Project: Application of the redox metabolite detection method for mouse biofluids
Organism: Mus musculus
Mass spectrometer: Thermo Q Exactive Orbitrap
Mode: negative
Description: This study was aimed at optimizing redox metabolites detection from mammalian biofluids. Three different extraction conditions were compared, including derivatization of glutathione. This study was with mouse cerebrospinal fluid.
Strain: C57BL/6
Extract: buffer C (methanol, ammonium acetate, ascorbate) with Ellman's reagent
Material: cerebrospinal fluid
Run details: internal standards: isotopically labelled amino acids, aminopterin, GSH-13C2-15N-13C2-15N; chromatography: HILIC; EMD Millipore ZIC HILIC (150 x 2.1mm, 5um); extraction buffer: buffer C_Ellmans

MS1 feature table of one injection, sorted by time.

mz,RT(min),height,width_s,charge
135.030,18.17,3.4e5,35,-
115.076,18.17,3.0e5,30,-
115.004,18.17,2.5e5,6,-
426.937,18.17,1.0e5,3,1
332.063,18.17,9.7e4,5,-
96.970,18.17,7.2e4,116,-
260.992,18.17,6.1e4,5,-
155.000,18.17,4.7e4,8,-
350.976,18.17,4.2e4,6,-
89.024,18.20,3.2e5,12,-
194.906,18.22,4.8e4,48,-
332.897,18.27,4.3e4,5,-
94.993,18.30,3.3e5,5,-
96.977,18.30,5.9e4,9,-
138.020,18.35,1.5e5,26,-
143.108,18.37,4.9e5,11,-
94.993,18.37,3.7e5,6,-
306.985,18.42,3.4e5,3,1
135.971,18.42,3.1e5,112,-
135.030,18.42,3.0e5,9,-
257.981,18.42,1.3e5,4,1
416.947,18.42,9.7e4,4,-
237.124,18.42,7.2e4,103,1
96.977,18.42,6.1e4,9,-
232.925,18.42,5.7e4,7,-
426.937,18.42,5.6e4,4,-
332.063,18.42,5.2e4,4,-
354.879,18.45,6.5e4,119,-
116.929,18.45,6.4e4,75,-
336.868,18.45,4.3e4,78,-
143.108,18.55,4.9e5,6,-
110.025,18.55,2.0e5,172,-
147.030,18.55,1.7e5,128,-
376.861,18.60,6.0e4,92,-
96.977,18.60,5.8e4,9,-
135.030,18.62,3.2e5,6,-
100.986,18.62,2.2e5,45,-
129.019,18.67,1.8e5,36,-
89.024,18.70,3.2e5,5,-
96.977,18.75,6.3e4,24,-
294.912,18.75,6.3e4,89,-
94.993,18.77,4.2e5,14,-
194.952,18.77,9.1e4,125,-
306.985,18.82,2.5e5,3,1
257.982,18.82,9.6e4,3,-
426.938,18.82,4.3e4,3,-
332.063,18.82,3.9e4,5,-
364.991,18.82,3.9e4,3,-
122.968,18.87,1.7e5,139,-
328.879,18.92,9.7e4,16,-
234.945,18.92,5.5e4,30,-
143.108,18.95,5.0e5,23,-
100.986,18.95,4.2e5,14,-
262.908,18.95,9.5e4,127,-
310.878,18.95,4.7e4,20,-
355.879,18.95,3.6e4,10,-
244.906,18.97,4.5e4,37,-
316.894,18.97,5.0e4,44,-
382.866,18.99,3.7e4,13,-
115.076,19.00,3.3e5,27,-
394.851,19.02,5.5e4,17,-
434.843,19.02,5.1e4,12,-
122.968,19.02,3.5e5,9,-
213.982,19.02,1.9e5,24,-
364.874,19.02,8.6e4,11,-
88.040,19.02,3.5e4,83,-
291.895,19.05,7.3e4,12,-
336.889,19.05,4.3e4,6,-
412.886,19.05,3.8e4,18,-
500.815,19.05,3.7e4,12,-
311.891,19.08,5.5e4,13,-
478.858,19.08,4.6e4,11,-
576.803,19.08,4.2e4,11,-
384.876,19.08,3.9e4,9,-
220.147,19.08,3.6e4,8,-
556.807,19.09,3.7e4,11,-
344.878,19.10,8.3e4,12,-
257.981,19.10,7.7e4,8,-
417.855,19.10,5.9e4,9,-
397.860,19.10,5.8e4,15,-
450.842,19.10,4.7e4,9,-
629.787,19.10,4.2e4,5,-
523.820,19.10,4.2e4,14,-
470.838,19.10,3.6e4,3,-
135.030,19.15,3.1e5,27,-
439.863,19.15,5.4e4,11,-
386.881,19.18,6.0e4,9,-
788.738,19.18,4.8e4,12,-
894.703,19.18,3.6e4,8,-
944.361,19.23,3.6e4,8,-
143.108,19.25,5.6e5,108,-
580.313,19.25,3.8e4,3,-
115.076,19.28,3.2e5,12,-
803.407,19.30,6.5e4,6,-
82.975,19.33,3.9e4,8,-
984.178,19.33,3.8e4,18,-
896.041,19.33,3.5e4,11,-
89.024,19.35,3.4e5,89,-
719.266,19.35,1.1e5,48,-
416.947,19.35,8.3e4,6,-
873.717,19.35,7.7e4,23,-
825.397,19.35,4.4e4,11,-
169.087,19.35,4.2e4,9,-
732.429,19.35,3.7e4,8,-
343.967,19.35,3.6e4,8,-
117.019,19.38,2.1e5,146,-
129.019,19.38,1.5e5,11,-
845.729,19.38,5.4e4,33,-
162.952,19.38,5.3e4,11,-
100.982,19.38,3.8e4,11,-
456.940,19.40,5.6e4,8,-
257.981,19.40,4.5e4,13,-
860.052,19.40,2.0e5,47,-
950.692,19.40,1.8e5,50,1
825.063,19.40,7.8e4,42,-
82.975,19.40,6.3e4,6,-
739.762,19.40,5.2e4,20,-
96.988,19.43,5.1e5,14,-
200.957,19.43,9.0e4,53,-
979.348,19.43,8.2e4,9,-
188.930,19.43,7.2e4,15,-
162.953,19.43,6.7e4,9,-
895.707,19.43,6.3e4,21,-
790.078,19.43,4.3e4,11,-
100.988,19.43,3.8e4,9,-
665.780,19.45,5.2e5,51,-
908.706,19.45,2.2e5,45,-
895.373,19.45,1.8e5,45,-
613.802,19.45,1.6e5,38,-
336.901,19.45,1.5e5,33,-
683.443,19.45,1.0e5,39,-
526.828,19.45,9.6e4,38,-
898.209,19.45,8.8e4,13,-
208.954,19.45,8.2e4,39,-
237.932,19.45,7.9e4,30,-
188.948,19.45,5.6e4,17,-
122.963,19.45,5.4e4,11,-
838.730,19.45,5.1e4,12,-
100.982,19.45,5.0e4,14,-
246.942,19.47,1.7e5,33,-
738.760,19.48,4.2e5,51,-
121.030,19.48,3.0e5,104,-
844.727,19.48,3.0e5,51,-
789.408,19.48,2.0e5,50,-
983.676,19.48,1.3e5,45,-
82.975,19.48,7.1e4,7,-
438.866,19.48,3.6e4,14,-
686.781,19.50,6.0e4,38,-
771.748,19.50,3.7e5,51,-
877.713,19.50,2.9e5,48,-
825.732,19.50,1.5e5,48,-
666.282,19.50,9.5e4,48,-
306.922,19.50,7.2e4,64,-
931.195,19.50,6.7e4,45,-
860.721,19.50,5.3e4,26,-
754.422,19.50,4.4e4,9,-
334.917,19.50,3.9e4,6,-
314.918,19.52,4.8e4,26,-
732.095,19.53,1.3e5,44,-
970.688,19.53,9.6e4,44,-
313.918,19.53,8.1e4,30,-
860.387,19.53,7.8e4,41,-
825.231,19.53,7.7e4,47,-
878.214,19.53,6.8e4,44,-
931.027,19.53,5.9e4,32,-
295.405,19.53,5.4e4,21,-
951.193,19.53,4.9e4,23,-
232.925,19.53,4.7e4,20,-
397.860,19.53,3.9e4,4,-
873.382,19.55,1.9e5,47,-
696.774,19.55,7.0e4,25,-
162.967,19.55,6.2e4,20,-
792.746,19.55,5.5e4,33,-
909.371,19.55,5.1e4,4,-
167.961,19.55,4.6e4,32,-
311.892,19.55,4.5e4,6,-
376.907,19.55,4.3e4,10,-
874.051,19.55,3.9e4,29,-
240.950,19.55,3.6e4,23,-
548.829,19.55,3.6e4,27,-
453.850,19.58,2.0e5,39,-
230.936,19.58,1.9e5,34,-
202.953,19.58,1.4e5,27,-
99.009,19.58,1.1e5,6,-
803.407,19.58,5.3e4,15,-
896.041,19.58,4.7e4,23,-
168.973,19.58,4.5e4,24,-
334.875,19.58,4.3e4,33,-
158.989,19.58,4.1e4,44,-
343.897,19.60,8.4e4,24,-
718.764,19.60,8.1e5,51,1
685.779,19.60,4.8e5,48,-
115.076,19.60,3.3e5,23,-
100.002,19.60,1.4e5,38,-
207.953,19.60,1.3e5,41,-
129.019,19.60,1.3e5,16,-
348.888,19.60,1.2e5,28,-
368.885,19.60,1.1e5,30,-
739.262,19.60,1.1e5,26,-
480.853,19.60,9.2e4,30,-
772.249,19.60,8.9e4,48,-
547.828,19.60,7.9e4,30,-
102.990,19.60,7.3e4,42,-
399.885,19.60,6.7e4,21,1
372.894,19.60,5.5e4,74,-
826.734,19.60,5.3e4,24,-
269.928,19.60,4.6e4,27,-
362.891,19.60,4.3e4,24,-
226.018,19.60,4.3e4,4,-
165.973,19.60,3.7e4,16,-
904.204,19.60,3.5e4,6,-
144.975,19.63,6.9e5,44,-
791.744,19.63,3.7e5,51,-
897.708,19.63,2.8e5,51,1
579.812,19.63,2.0e5,35,-
484.850,19.63,1.4e5,29,-
190.955,19.63,1.1e5,33,-
864.723,19.63,1.1e5,51,-
204.971,19.63,1.0e5,32,-
686.280,19.63,9.1e4,44,-
803.073,19.63,6.1e4,44,-
296.919,19.63,5.5e4,11,-
182.989,19.63,4.5e4,29,-
348.388,19.65,2.0e5,35,-
270.942,19.65,6.1e4,30,-
175.025,19.65,7.2e5,6,-
394.966,19.65,6.3e5,3,1
96.988,19.65,5.9e5,13,-
559.816,19.65,4.2e5,50,1
272.922,19.65,3.0e5,32,-
80.012,19.65,2.4e5,36,-
652.791,19.65,2.2e5,31,-
401.370,19.65,2.0e5,33,-
171.960,19.65,1.9e5,35,-
758.759,19.65,1.4e5,44,-
314.900,19.65,1.4e5,27,-
456.940,19.65,1.3e5,4,-
187.955,19.65,1.2e5,35,-
293.920,19.65,1.2e5,30,-
416.947,19.65,1.0e5,3,-
266.929,19.65,9.4e4,66,-
306.986,19.65,9.0e4,4,-
633.297,19.65,7.8e4,41,-
134.973,19.65,7.7e4,38,-
257.981,19.65,7.5e4,4,-
789.743,19.65,6.6e4,42,-
235.963,19.65,5.6e4,6,-
508.836,19.65,5.1e4,30,-
343.967,19.65,4.9e4,4,-
368.384,19.67,1.9e5,33,-
930.693,19.68,6.5e5,48,1
754.087,19.68,1.7e5,32,-
253.927,19.68,1.3e5,29,-
845.229,19.68,9.6e4,20,-
359.892,19.68,9.4e4,29,-
145.984,19.68,8.2e4,33,-
772.750,19.68,7.4e4,38,-
614.803,19.68,6.9e4,29,-
767.752,19.68,6.1e4,20,-
183.984,19.68,4.2e4,21,-
84.991,19.68,3.7e4,38,-
802.739,19.70,2.0e5,48,-
792.246,19.70,9.9e4,35,-
228.920,19.70,9.9e4,34,-
256.927,19.70,9.6e4,23,-
101.989,19.70,9.2e4,41,-
82.975,19.70,7.5e4,9,-
162.953,19.70,7.3e4,15,-
96.977,19.70,6.0e4,72,-
310.935,19.70,5.5e4,20,-
294.886,19.70,4.1e4,11,-
227.948,19.70,4.0e4,21,-
633.797,19.72,4.9e4,32,-
277.925,19.73,1.7e5,32,-
507.836,19.73,1.1e5,33,-
895.707,19.73,6.8e4,20,-
122.972,19.73,6.7e4,12,-
339.200,19.73,6.4e4,3,-
838.396,19.73,6.3e4,20,-
666.783,19.73,5.4e4,30,-
613.301,19.75,9.0e4,21,-
99.009,19.75,8.8e4,6,-
162.967,19.75,6.7e4,12,-
825.398,19.75,5.0e4,23,-
860.720,19.75,4.5e4,9,-
410.960,19.77,7.3e4,59,-
944.026,19.78,1.3e5,36,-
754.422,19.78,3.8e4,9,-
560.317,19.80,5.9e4,38,-
632.795,19.80,5.0e5,50,-
838.062,19.80,2.0e5,50,-
767.418,19.80,1.3e5,41,-
400.841,19.80,4.6e4,33,-
129.019,19.83,1.2e5,11,-
873.717,19.83,6.4e4,14,-
122.963,19.83,4.7e4,6,-
944.361,19.83,4.3e4,11,-
951.194,19.83,3.7e4,11,-
966.016,19.85,9.7e4,50,-
768.085,19.85,4.3e4,6,-
116.080,19.85,3.6e4,39,-
134.986,19.88,6.9e4,101,-
149.010,19.95,3.7e4,21,-
456.940,19.98,1.2e5,11,1
235.963,19.98,5.4e4,6,-
878.713,19.98,5.2e4,23,-
789.742,19.98,3.6e4,6,-
416.947,20.00,1.6e5,6,1
219.969,20.00,1.1e5,15,-
799.731,20.00,6.7e4,12,-
152.989,20.00,5.5e4,27,-
343.967,20.00,5.2e4,12,-
227.966,20.00,5.2e4,11,-
843.387,20.00,3.8e4,11,-
134.047,20.00,3.6e4,14,-
115.076,20.03,3.3e5,32,-
779.735,20.03,6.3e4,12,-
364.874,20.03,4.6e4,12,-
938.680,20.03,4.4e4,6,-
885.699,20.05,6.2e4,11,-
726.752,20.05,5.9e4,11,-
746.748,20.05,5.7e4,11,-
852.715,20.05,5.0e4,15,-
905.695,20.05,3.9e4,12,-
693.765,20.07,6.6e4,12,1
640.782,20.07,6.3e4,12,-
620.786,20.08,7.6e4,11,1
673.770,20.08,7.5e4,11,1
648.769,20.08,4.1e4,9,1
567.802,20.10,5.3e4,9,-
408.855,20.10,1.9e5,11,1
355.873,20.10,1.2e5,14,1
840.705,20.10,1.1e5,11,-
375.869,20.10,9.8e4,12,1
946.671,20.10,5.6e4,11,-
344.878,20.10,5.3e4,14,-
397.860,20.10,4.8e4,12,-
311.891,20.10,4.5e4,11,-
116.960,20.13,2.3e5,9,-
628.773,20.13,1.3e5,13,1
562.800,20.13,9.5e4,12,-
417.856,20.13,4.3e4,6,-
522.806,20.15,1.3e5,12,-
734.738,20.15,8.0e4,12,-
856.678,20.15,4.3e4,8,-
456.835,20.17,1.5e5,14,1
644.746,20.18,5.8e4,8,-
405.847,20.18,3.9e4,5,-
750.714,20.18,3.7e4,12,-
416.842,20.20,3.2e5,14,1
350.870,20.20,2.8e5,15,1
310.878,20.20,2.8e5,20,1
424.829,20.20,5.1e4,8,-
578.774,20.20,4.6e4,12,-
244.906,20.22,3.5e5,29,-
538.780,20.23,5.9e4,12,-
363.859,20.23,4.3e4,9,-
472.809,20.25,8.7e4,15,-
432.816,20.28,1.5e5,15,-
554.755,20.30,3.7e4,14,-
204.913,20.31,4.7e5,50,-
366.844,20.31,1.4e5,24,-
448.790,20.31,8.6e4,26,-
178.934,20.31,7.4e4,35,-
488.782,20.31,4.7e4,23,-
96.977,20.36,5.3e4,8,-
129.019,20.38,1.4e5,41,-
282.903,20.38,4.0e4,39,-
262.878,20.38,3.7e4,30,-
138.942,20.41,1.8e5,45,-
200.942,20.41,5.9e4,47,-
94.993,20.43,3.8e5,84,-
160.950,20.43,1.8e5,32,-
222.924,20.43,4.6e4,44,-
326.852,20.46,1.8e5,36,-
306.985,20.48,3.1e5,3,1
257.981,20.48,2.0e5,3,1
432.921,20.48,1.1e5,19,1
197.003,20.48,1.1e5,6,-
364.991,20.48,5.6e4,3,1
198.990,20.48,4.0e4,6,-
426.938,20.48,3.9e4,3,-
72.970,20.51,2.0e5,35,-
116.960,20.53,6.6e5,33,-
220.887,20.53,3.7e5,30,-
260.880,20.53,2.6e5,31,-
342.826,20.53,1.3e5,21,-
236.861,20.53,1.1e5,19,-
398.792,20.53,5.3e4,21,-
358.800,20.53,4.8e4,19,-
154.916,20.53,4.4e4,21,-
298.877,20.53,3.7e4,17,-
276.854,20.56,1.1e5,21,-
382.818,20.56,9.6e4,24,-
156.952,20.56,9.1e4,47,-
182.931,20.56,5.8e4,48,-
118.958,20.56,5.5e4,38,-
222.885,20.56,5.4e4,27,-
100.986,20.58,2.8e5,8,-
464.764,20.61,4.8e4,23,-
198.905,20.63,3.8e4,27,-
89.024,20.68,3.1e5,26,-
147.030,20.68,1.3e5,8,-
257.982,20.71,7.8e4,5,1
91.022,20.76,8.2e5,15,-
94.993,20.81,3.8e5,6,-
